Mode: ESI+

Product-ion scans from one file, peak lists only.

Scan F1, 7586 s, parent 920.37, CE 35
# TRACE (≤ 10 %)
522.27, 653.11, 693.51, 570.99, 569.88, 587.80, 532.65, 692.64, 521.16, 678.53, 514.20, 635.50, 710.37, 520.12, 690.40, 588.59, 581.45, 582.48, 515.08, 901.80, 619.38
# MINOR (10–30 %)
638.35, 709.47, 732.42, 691.33, 637.39, 708.82, 676.41, 679.44, 863.62, 531.65, 708.03
# MAJOR (30–70 %)
730.62, 674.38
# DOMINANT (> 70 %)
731.44, 675.42

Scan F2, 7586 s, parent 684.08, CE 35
# TRACE (≤ 10 %)
675.41, 596.30, 645.90, 641.78, 638.05, 241.02, 574.85, 284.88, 640.29, 518.45, 627.33, 445.28, 632.08, 489.17, 552.36, 625.05, 527.94, 610.54, 555.41, 440.30, 571.29, 590.45, 580.05, 600.35
# MINOR (10–30 %)
683.78, 341.13, 665.32, 355.05, 595.18, 325.09, 626.49, 526.40, 525.32
# MAJOR (30–70 %)
666.47, 358.51
# DOMINANT (> 70 %)
429.01

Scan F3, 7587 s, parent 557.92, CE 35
# TRACE (≤ 10 %)
501.34, 486.28, 540.29, 514.72, 515.50
# MINOR (10–30 %)
543.15, 313.13, 467.97, 558.19
# DOMINANT (> 70 %)
542.06

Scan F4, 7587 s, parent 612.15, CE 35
# TRACE (≤ 10 %)
331.97, 555.22, 310.33, 400.18, 538.09, 357.27, 372.50, 347.66, 551.18
# MINOR (10–30 %)
354.03, 595.94, 545.18, 285.95, 281.23, 502.03, 298.73, 312.91, 449.25, 335.43, 342.17, 586.10, 512.60, 596.56, 309.59, 352.01, 222.95, 385.02, 314.38
# MAJOR (30–70 %)
355.12, 330.24, 356.19, 568.16, 593.52, 353.04, 594.64
# DOMINANT (> 70 %)
611.96

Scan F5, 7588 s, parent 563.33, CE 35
# TRACE (≤ 10 %)
418.54, 350.87, 403.16, 333.27
# MINOR (10–30 %)
563.09, 401.07, 402.13, 352.35
# MAJOR (30–70 %)
335.29
# DOMINANT (> 70 %)
352.98

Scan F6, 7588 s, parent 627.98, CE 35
# TRACE (≤ 10 %)
403.69, 608.74, 613.11, 314.70, 585.10, 455.13, 561.38, 542.36, 434.37, 515.40, 544.42, 367.94, 558.97, 617.34, 586.30, 556.29, 555.47, 481.56, 575.82, 553.44, 506.37, 433.29, 551.19, 405.68, 599.63, 358.07, 625.25
# MINOR (10–30 %)
610.44, 456.15, 609.64, 611.72, 621.35, 571.03, 517.72, 600.67
# DOMINANT (> 70 %)
628.02

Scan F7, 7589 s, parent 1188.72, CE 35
# MINOR (10–30 %)
1062.50, 978.25, 947.46, 930.56, 1031.09, 959.50, 870.02, 974.80, 1031.73, 1007.69, 940.57, 1021.33, 1075.14, 903.67, 960.56, 1006.12, 919.84, 1017.56, 981.49, 878.84, 637.31, 1011.98, 952.80, 1085.99, 1172.33, 786.06, 1002.86
# MAJOR (30–70 %)
1174.28, 933.79, 906.77, 1046.95, 539.10, 931.90
# DOMINANT (> 70 %)
932.77, 904.79, 1188.87

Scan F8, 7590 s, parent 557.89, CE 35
# TRACE (≤ 10 %)
486.13, 467.94, 558.14, 501.30, 548.72, 539.53, 493.99, 540.37, 331.20, 504.92
# MINOR (10–30 %)
543.11, 541.11
# MAJOR (30–70 %)
313.10
# DOMINANT (> 70 %)
542.17

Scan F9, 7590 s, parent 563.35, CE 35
# TRACE (≤ 10 %)
402.10, 333.22, 403.09, 350.78, 418.33
# MINOR (10–30 %)
563.10, 352.26, 401.18
# MAJOR (30–70 %)
335.34
# DOMINANT (> 70 %)
352.95

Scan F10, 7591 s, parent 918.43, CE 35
# TRACE (≤ 10 %)
513.99, 522.04, 692.38, 587.16, 520.28, 634.18, 918.70, 588.00, 457.70, 618.27, 578.26, 731.34, 381.98
# MINOR (10–30 %)
708.37, 690.28, 678.34, 707.71, 531.58, 570.01
# DOMINANT (> 70 %)
730.35, 674.33

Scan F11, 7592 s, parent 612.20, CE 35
# TRACE (≤ 10 %)
569.11, 348.54, 443.20, 289.13, 253.21, 283.15, 336.21
# MINOR (10–30 %)
352.31, 355.18, 518.79, 603.43, 606.90, 592.82, 351.11, 354.18, 335.39, 356.31, 499.24, 331.13, 337.15, 309.15, 347.86, 455.95, 567.98, 554.16, 437.83, 373.07, 329.20, 282.07, 401.46, 371.19
# MAJOR (30–70 %)
353.09, 330.16, 594.26, 357.14
# DOMINANT (> 70 %)
611.85

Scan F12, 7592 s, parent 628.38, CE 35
# MINOR (10–30 %)
525.04, 273.76, 541.04, 380.22
# MAJOR (30–70 %)
333.18, 456.15, 480.74, 609.55, 618.65, 318.18, 584.12, 625.17, 601.00, 369.38, 382.15, 523.72, 474.03, 332.53, 492.59, 605.26, 395.82, 515.19, 545.25, 560.42, 419.84, 558.21, 439.75, 403.27, 432.45, 572.25, 384.06
# DOMINANT (> 70 %)
314.78, 610.46, 310.16, 619.48, 612.97
